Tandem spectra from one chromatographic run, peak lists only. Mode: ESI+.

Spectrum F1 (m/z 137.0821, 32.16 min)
m/z | I
--- | ---
94.9440 | 100
109.0089 | 5
110.0261 | 13
119.9058 | 13

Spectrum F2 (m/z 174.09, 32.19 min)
m/z | I
--- | ---
132.9317 | 100
146.0849 | 6
147.1286 | 10
159.0169 | 3

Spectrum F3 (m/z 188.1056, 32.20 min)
m/z | I
--- | ---
54.9699 | 4
127.8546 | 4
146.0726 | 10
146.9401 | 100
148.0188 | 7
159.9655 | 11
161.0479 | 33
170.1719 | 7
171.1178 | 4
173.1034 | 4

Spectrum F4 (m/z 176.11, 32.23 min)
m/z | I
--- | ---
81.9148 | 85
133.9118 | 21
135.0096 | 100
135.9182 | 18
146.9204 | 7
148.0628 | 16
149.0730 | 24
158.1416 | 10
159.0370 | 14
161.1056 | 10

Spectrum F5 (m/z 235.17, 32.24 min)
m/z | I
--- | ---
138.0381 | 5
163.0915 | 6
164.1420 | 6
176.0560 | 7
179.0729 | 100
189.0063 | 8
192.9914 | 6
207.1590 | 13
217.0728 | 11
220.1404 | 7

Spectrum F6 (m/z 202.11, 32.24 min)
m/z | I
--- | ---
142.1538 | 5
161.0075 | 100
162.1010 | 9
173.2216 | 4
174.0694 | 6
175.1345 | 18

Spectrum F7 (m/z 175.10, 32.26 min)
m/z | I
--- | ---
107.0308 | 14
119.1136 | 13
131.1383 | 8
132.9857 | 32
134.1003 | 100
135.0152 | 11
146.9787 | 50
148.1154 | 36
156.9363 | 13
158.0957 | 52

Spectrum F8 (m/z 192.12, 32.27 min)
m/z | I
--- | ---
109.9363 | 100
111.9654 | 11
133.0595 | 9
149.1155 | 11
150.0159 | 12
151.1535 | 37
163.9357 | 28
165.0583 | 29
173.8809 | 21
174.9965 | 28

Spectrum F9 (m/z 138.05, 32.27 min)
m/z | I
--- | ---
81.9747 | 7
94.8970 | 71
95.9033 | 100
96.8911 | 31
98.0657 | 3
110.0548 | 41
110.9123 | 31
120.0805 | 15
120.9628 | 21
123.0259 | 8

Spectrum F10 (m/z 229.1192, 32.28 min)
m/z | I
--- | ---
147.0352 | 26
160.9672 | 26
183.0608 | 41
187.0772 | 100
188.0901 | 90
189.0654 | 94
200.8639 | 68
202.0841 | 75
210.8563 | 39
212.0576 | 26

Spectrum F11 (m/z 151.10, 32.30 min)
m/z | I
--- | ---
93.0112 | 6
94.9649 | 6
104.9987 | 5
108.9621 | 20
109.9279 | 77
110.9409 | 100
123.0460 | 20
123.9415 | 53
133.0432 | 9
134.0582 | 28

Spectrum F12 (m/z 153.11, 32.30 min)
m/z | I
--- | ---
92.9834 | 11
109.0361 | 10
109.9389 | 51
110.9034 | 45
112.0174 | 100
124.0877 | 7
124.9140 | 38
126.0250 | 31
135.0834 | 62
136.1008 | 29

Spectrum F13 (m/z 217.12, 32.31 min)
m/z | I
--- | ---
133.0380 | 32
161.1261 | 33
171.0003 | 26
173.1969 | 17
175.0319 | 100
176.0392 | 27
189.0486 | 53
189.9753 | 28
199.1344 | 37
200.1321 | 29

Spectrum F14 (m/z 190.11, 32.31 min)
m/z | I
--- | ---
111.1226 | 15
137.1078 | 14
144.0378 | 19
147.9986 | 39
149.0494 | 100
149.9984 | 78
162.1232 | 74
162.9569 | 95
172.1293 | 19
172.9531 | 87

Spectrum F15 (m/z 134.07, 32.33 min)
m/z | I
--- | ---
65.9574 | 3
67.9619 | 4
92.9775 | 77
106.1321 | 19
106.9746 | 100
116.9125 | 19
119.1436 | 9

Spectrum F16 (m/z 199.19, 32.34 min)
m/z | I
--- | ---
68.9106 | 22
93.0851 | 21
95.9834 | 22
98.0728 | 23
121.0589 | 34
153.0477 | 47
157.1558 | 39
171.1448 | 100
181.2038 | 36
184.1827 | 48

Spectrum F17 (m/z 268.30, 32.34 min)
m/z | I
--- | ---
212.1205 | 100
222.9867 | 7
226.0318 | 4
239.9976 | 4
240.9156 | 4
250.1335 | 12
251.1143 | 4
252.1966 | 4

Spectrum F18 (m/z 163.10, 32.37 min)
m/z | I
--- | ---
95.0787 | 17
106.9336 | 31
109.8968 | 26
116.8979 | 14
121.0519 | 63
121.9606 | 65
122.9364 | 30
134.9303 | 100
136.0472 | 58
145.1213 | 72

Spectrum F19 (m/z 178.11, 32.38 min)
m/z | I
--- | ---
110.1517 | 15
121.0610 | 8
123.1034 | 8
135.0891 | 11
135.9332 | 83
137.0539 | 100
150.0461 | 28
150.9667 | 29
160.1039 | 13
161.1348 | 34

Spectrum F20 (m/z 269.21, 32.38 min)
m/z | I
--- | ---
212.1711 | 24
213.0789 | 100
223.1786 | 22
226.8849 | 22
228.2573 | 25
241.0675 | 42
242.2673 | 20
251.0970 | 59
252.0579 | 21
252.9871 | 23

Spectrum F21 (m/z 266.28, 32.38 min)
m/z | I
--- | ---
163.0133 | 21
172.0407 | 23
183.0658 | 20
205.2135 | 20
220.1271 | 21
225.1330 | 18
239.0872 | 42
248.0921 | 100
249.2332 | 25
251.2017 | 17

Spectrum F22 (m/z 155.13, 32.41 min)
m/z | I
--- | ---
71.9893 | 21
94.9654 | 18
98.0538 | 9
108.9630 | 60
111.9211 | 69
112.9772 | 100
113.9898 | 99
126.8880 | 24
137.0072 | 57
138.1074 | 91

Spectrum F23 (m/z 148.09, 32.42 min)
m/z | I
--- | ---
91.8662 | 5
95.9467 | 10
105.9577 | 42
106.8889 | 96
119.0815 | 13
120.0239 | 98
121.1000 | 100
130.0653 | 29
132.9936 | 20

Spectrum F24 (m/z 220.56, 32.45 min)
m/z | I
--- | ---
164.1007 | 22
176.9820 | 37
178.0371 | 65
179.0403 | 50
188.9545 | 20
192.0183 | 54
193.0548 | 56
202.0423 | 53
203.0980 | 100
204.1854 | 27

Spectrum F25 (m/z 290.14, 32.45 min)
m/z | I
--- | ---
192.1129 | 44
201.0427 | 62
209.1549 | 22
244.1410 | 86
248.2362 | 26
262.1960 | 100
263.0431 | 35
270.1254 | 38
272.1421 | 49
273.2907 | 69

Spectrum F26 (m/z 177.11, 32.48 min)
m/z | I
--- | ---
95.0398 | 23
121.0377 | 50
130.9785 | 27
135.0450 | 62
135.9522 | 96
136.9706 | 37
149.0708 | 100
150.0970 | 29
159.1594 | 33
159.9659 | 65

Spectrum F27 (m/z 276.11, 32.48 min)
m/z | I
--- | ---
147.0186 | 12
164.0496 | 12
192.1637 | 34
212.0719 | 15
216.2514 | 15
220.0865 | 37
230.1404 | 23
233.9632 | 29
248.1011 | 55
258.0622 | 100

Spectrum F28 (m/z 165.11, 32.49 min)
m/z | I
--- | ---
69.9309 | 16
104.9874 | 9
109.9737 | 15
119.0339 | 17
122.0728 | 17
125.0041 | 9
136.9900 | 100
138.0685 | 20
147.0183 | 42
148.0229 | 24

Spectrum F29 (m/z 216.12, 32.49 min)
m/z | I
--- | ---
135.9962 | 13
172.1143 | 10
173.1781 | 47
174.0570 | 52
175.0670 | 40
176.0271 | 42
188.0692 | 56
189.0627 | 100
198.1659 | 24
201.1262 | 19

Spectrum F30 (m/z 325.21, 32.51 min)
m/z | I
--- | ---
213.1411 | 3
268.0835 | 21
269.1003 | 100

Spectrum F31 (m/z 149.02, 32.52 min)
m/z | I
--- | ---
81.0282 | 8
93.0123 | 18
106.9286 | 44
107.9487 | 21
108.9117 | 12
121.0042 | 100
122.0701 | 50
131.1653 | 23
133.0284 | 23
134.0027 | 7

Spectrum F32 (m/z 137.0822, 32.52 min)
m/z | I
--- | ---
81.0589 | 4
92.9052 | 4
94.8808 | 100
95.9759 | 6
96.9872 | 3
108.9214 | 13
109.9504 | 21
119.9706 | 18

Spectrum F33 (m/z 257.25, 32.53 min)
m/z | I
--- | ---
80.9042 | 18
158.1049 | 16
198.1085 | 17
200.9998 | 32
210.9977 | 37
215.1923 | 57
216.0481 | 35
229.1964 | 93
230.0541 | 24
239.1410 | 100

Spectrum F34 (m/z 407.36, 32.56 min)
m/z | I
--- | ---
145.1641 | 29
284.9537 | 34
293.9764 | 27
324.9553 | 39
343.8184 | 65
350.3434 | 25
365.2505 | 35
371.3473 | 33
375.8415 | 27
389.0915 | 100

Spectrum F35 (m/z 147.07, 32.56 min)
m/z | I
--- | ---
76.9074 | 6
104.9997 | 36
105.9893 | 30
107.1032 | 11
117.0666 | 5
119.0055 | 100
120.0056 | 60
129.0928 | 21
129.9700 | 9
132.1708 | 5

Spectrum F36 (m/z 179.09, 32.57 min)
m/z | I
--- | ---
94.9546 | 6
108.9157 | 9
119.0014 | 8
123.1080 | 6
133.0313 | 14
137.0011 | 100
138.1133 | 15
151.0483 | 30
161.0512 | 29
162.0400 | 14

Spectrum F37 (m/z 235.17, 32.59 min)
m/z | I
--- | ---
122.9384 | 7
175.1837 | 8
177.0326 | 4
179.0328 | 100
189.1249 | 13
191.0678 | 4
193.1291 | 19
194.0737 | 4
207.9796 | 6
216.9002 | 19

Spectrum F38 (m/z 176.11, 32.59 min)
m/z | I
--- | ---
81.9247 | 100
96.0534 | 20
120.0922 | 21
133.9353 | 60
135.0080 | 61
148.1181 | 85
149.0557 | 48
157.9736 | 51
159.0596 | 14
161.0152 | 38

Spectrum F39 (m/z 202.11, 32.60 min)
m/z | I
--- | ---
120.0817 | 8
131.9322 | 8
146.0923 | 14
160.0946 | 17
161.0627 | 100
161.9631 | 41
174.1464 | 39
175.1293 | 41
184.2167 | 15
185.1490 | 12

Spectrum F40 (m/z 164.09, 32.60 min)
m/z | I
--- | ---
93.9048 | 19
121.9870 | 56
123.0637 | 55
124.0676 | 17
134.9800 | 16
136.0525 | 100
137.0969 | 35
146.1904 | 18
147.0307 | 19
148.8333 | 26

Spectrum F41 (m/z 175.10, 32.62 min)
m/z | I
--- | ---
106.9781 | 24
121.0441 | 16
133.0746 | 73
133.9290 | 100
134.9292 | 29
147.0068 | 79
148.1243 | 73
156.9250 | 60
158.0352 | 36
160.1333 | 28

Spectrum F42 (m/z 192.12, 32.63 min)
m/z | I
--- | ---
109.9321 | 71
124.1384 | 16
134.9264 | 17
149.0097 | 16
150.0420 | 36
151.0914 | 100
152.1246 | 40
163.9643 | 59
165.0184 | 34
174.9669 | 71

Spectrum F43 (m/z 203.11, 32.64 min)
m/z | I
--- | ---
135.1073 | 14
147.0994 | 29
156.8943 | 20
159.0138 | 23
161.0443 | 90
162.0856 | 47
174.0506 | 14
175.1079 | 100
185.1646 | 65
188.1118 | 37

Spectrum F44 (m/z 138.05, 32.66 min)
m/z | I
--- | ---
82.0539 | 16
94.9151 | 81
96.0250 | 100
97.0353 | 27
98.0775 | 6
109.0868 | 13
109.8852 | 73
111.0170 | 28
119.8785 | 16
121.0551 | 47

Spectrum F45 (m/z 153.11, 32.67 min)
m/z | I
--- | ---
92.8895 | 15
109.0770 | 14
109.8733 | 47
110.9468 | 80
111.9665 | 100
125.1093 | 47
126.0748 | 21
134.9884 | 82
136.0078 | 61
137.8882 | 13

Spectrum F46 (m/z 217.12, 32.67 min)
m/z | I
--- | ---
133.1130 | 30
161.0739 | 22
171.0424 | 43
174.1928 | 24
175.0201 | 100
175.8888 | 38
177.2124 | 58
189.0437 | 89
198.9902 | 51
202.1159 | 37

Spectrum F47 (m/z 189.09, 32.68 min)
m/z | I
--- | ---
118.9939 | 9
133.1338 | 15
143.0316 | 15
144.1384 | 9
146.1311 | 9
147.1470 | 21
148.1052 | 20
160.9595 | 100
170.9790 | 38
174.1975 | 20

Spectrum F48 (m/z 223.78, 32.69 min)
m/z | I
--- | ---
150.0703 | 25
154.9974 | 19
177.1622 | 44
180.0690 | 20
181.1362 | 26
195.0128 | 100
196.0567 | 93
196.8860 | 26
205.1005 | 83
206.1035 | 61

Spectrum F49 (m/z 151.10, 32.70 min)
m/z | I
--- | ---
83.0503 | 4
107.0850 | 6
108.9498 | 43
109.9511 | 43
110.9472 | 100
122.0711 | 7
122.9325 | 30
124.0157 | 29
132.9577 | 8
134.0208 | 19

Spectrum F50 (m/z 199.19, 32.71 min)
m/z | I
--- | ---
111.0094 | 24
129.1337 | 28
143.1624 | 53
144.9149 | 18
156.1548 | 20
157.1064 | 37
165.1739 | 17
171.0098 | 100
171.9154 | 17
181.0788 | 73

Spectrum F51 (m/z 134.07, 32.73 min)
m/z | I
--- | ---
53.9954 | 3
80.0703 | 4
92.9540 | 100
106.0435 | 26
107.1112 | 45
108.0354 | 4
119.0451 | 13

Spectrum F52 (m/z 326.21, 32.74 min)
m/z | I
--- | ---
190.1264 | 10
240.1610 | 7
247.0571 | 8
266.9849 | 11
268.2390 | 7
269.1249 | 44
270.2828 | 100
280.0277 | 12
298.3701 | 23
307.9250 | 31

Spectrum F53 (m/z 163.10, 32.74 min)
m/z | I
--- | ---
92.9449 | 11
95.0576 | 11
106.9002 | 36
121.1037 | 44
122.1062 | 59
123.0910 | 25
135.0427 | 100
136.0334 | 62
145.1355 | 43
146.1152 | 11

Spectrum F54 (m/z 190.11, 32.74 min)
m/z | I
--- | ---
111.0387 | 12
147.0818 | 16
147.9818 | 29
149.1020 | 35
150.0600 | 37
160.9871 | 20
162.0816 | 29
163.0564 | 100
171.9267 | 34
173.1440 | 34

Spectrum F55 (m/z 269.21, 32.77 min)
m/z | I
--- | ---
129.0743 | 22
167.1228 | 18
210.8922 | 22
212.0365 | 36
213.0079 | 100
228.0990 | 21
241.1861 | 32
251.0923 | 35
252.1277 | 17
269.2128 | 54

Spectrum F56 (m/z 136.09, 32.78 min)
m/z | I
--- | ---
55.0387 | 16
68.0478 | 63
94.0691 | 70
95.0311 | 100
107.0538 | 24
108.0417 | 54
108.9501 | 87
118.1201 | 20
119.0323 | 52
121.0136 | 54

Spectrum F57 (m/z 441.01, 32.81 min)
m/z | I
--- | ---
325.1969 | 34
332.2548 | 62
357.1812 | 52
358.0743 | 63
361.2884 | 33
381.1820 | 78
396.2518 | 39
399.1558 | 35
409.1705 | 64
423.2359 | 100

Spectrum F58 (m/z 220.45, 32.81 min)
m/z | I
--- | ---
111.0886 | 47
162.9580 | 70
175.0952 | 48
177.0611 | 40
178.1297 | 77
179.1393 | 100
192.0907 | 59
193.0425 | 70
202.0243 | 44
203.1627 | 77

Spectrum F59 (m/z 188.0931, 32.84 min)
m/z | I
--- | ---
131.9823 | 23
143.9215 | 9
146.0538 | 38
147.0598 | 25
157.9182 | 13
158.9422 | 10
160.1062 | 100
161.0726 | 34
170.0267 | 10
170.9864 | 18

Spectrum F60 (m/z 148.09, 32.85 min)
m/z | I
--- | ---
80.8757 | 15
93.1293 | 8
94.9969 | 7
95.9816 | 13
104.9937 | 16
106.0079 | 11
107.0014 | 62
120.0016 | 100
121.0330 | 78
133.0020 | 32

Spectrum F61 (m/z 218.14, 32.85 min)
m/z | I
--- | ---
110.1349 | 22
122.0450 | 22
157.9415 | 21
175.0280 | 31
176.1297 | 100
176.9771 | 98
191.0076 | 67
200.0421 | 87
201.0606 | 51
203.1961 | 76

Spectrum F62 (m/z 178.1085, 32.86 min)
m/z | I
--- | ---
110.1185 | 27
122.0939 | 21
134.8854 | 29
136.1124 | 76
136.9829 | 100
150.0421 | 44
151.1100 | 48
160.0529 | 55
160.9438 | 47
163.1050 | 15

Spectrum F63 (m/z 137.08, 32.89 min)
m/z | I
--- | ---
81.0793 | 5
91.0769 | 3
94.9507 | 100
95.9727 | 5
108.9765 | 25
109.9674 | 30
119.9502 | 7
121.9981 | 4

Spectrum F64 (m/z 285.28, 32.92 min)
m/z | I
--- | ---
152.1086 | 40
200.9704 | 36
239.1854 | 42
241.2933 | 40
243.1088 | 86
244.2488 | 59
249.1091 | 41
257.0187 | 45
267.0451 | 100
268.1667 | 50

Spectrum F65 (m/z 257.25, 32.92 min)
m/z | I
--- | ---
199.1929 | 27
202.1601 | 22
211.2028 | 81
214.1814 | 28
215.2105 | 32
216.2056 | 73
217.1280 | 35
227.9003 | 23
229.1062 | 100
230.2485 | 43

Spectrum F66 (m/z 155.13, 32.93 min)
m/z | I
--- | ---
71.9396 | 20
83.0032 | 13
96.8891 | 23
109.0504 | 47
110.0346 | 32
111.1137 | 16
114.0343 | 100
127.0077 | 65
136.9894 | 81
138.0751 | 52

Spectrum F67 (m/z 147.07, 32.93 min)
m/z | I
--- | ---
104.9872 | 58
105.9427 | 27
115.8486 | 3
118.9581 | 100
119.8489 | 33
129.0554 | 5

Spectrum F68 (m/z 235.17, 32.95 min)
m/z | I
--- | ---
161.0957 | 5
167.1348 | 8
175.1396 | 8
179.0713 | 100
189.0541 | 6
193.1836 | 6
193.9379 | 7
206.9373 | 32
217.0124 | 25
218.2007 | 18

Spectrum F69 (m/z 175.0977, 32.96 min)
m/z | I
--- | ---
82.0031 | 51
120.0325 | 13
132.1635 | 12
134.0214 | 48
134.9188 | 100
136.0830 | 23
148.1587 | 66
149.0010 | 44
158.9952 | 13
161.0473 | 22

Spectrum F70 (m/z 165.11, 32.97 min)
m/z | I
--- | ---
108.9166 | 37
119.0872 | 27
122.9365 | 58
124.1249 | 42
125.0261 | 15
136.1366 | 14
136.9761 | 79
138.0489 | 21
146.9738 | 100
148.0653 | 35

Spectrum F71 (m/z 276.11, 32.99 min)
m/z | I
--- | ---
191.9127 | 19
201.1773 | 16
220.0786 | 18
230.1203 | 35
233.1141 | 20
234.2914 | 19
247.3071 | 11
248.0981 | 100
258.2765 | 72
259.1696 | 28

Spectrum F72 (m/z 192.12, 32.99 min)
m/z | I
--- | ---
60.0056 | 50
109.9351 | 100
149.0367 | 31
150.1320 | 70
151.0387 | 89
152.1064 | 25
164.0789 | 54
165.0088 | 45
173.9682 | 40
175.0509 | 78

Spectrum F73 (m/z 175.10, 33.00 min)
m/z | I
--- | ---
106.8858 | 33
119.1236 | 61
132.9139 | 70
134.0361 | 69
135.0363 | 22
146.9760 | 96
147.9947 | 100
157.0231 | 48
158.0230 | 28
160.0132 | 29

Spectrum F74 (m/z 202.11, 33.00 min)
m/z | I
--- | ---
132.9989 | 27
134.0093 | 14
160.0247 | 30
160.9859 | 100
162.0879 | 48
173.9457 | 54
175.1240 | 45
184.2322 | 30
185.2002 | 30
187.0916 | 42

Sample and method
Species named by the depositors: Coral reef sea water
Acquired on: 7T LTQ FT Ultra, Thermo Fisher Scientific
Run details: method: reverse phase LC, positive ESI, FT-ICR; material: seawater dissolved organic matter extract; setting: near-shore hard bottom reef; treatment: off reef seawater
Dataset: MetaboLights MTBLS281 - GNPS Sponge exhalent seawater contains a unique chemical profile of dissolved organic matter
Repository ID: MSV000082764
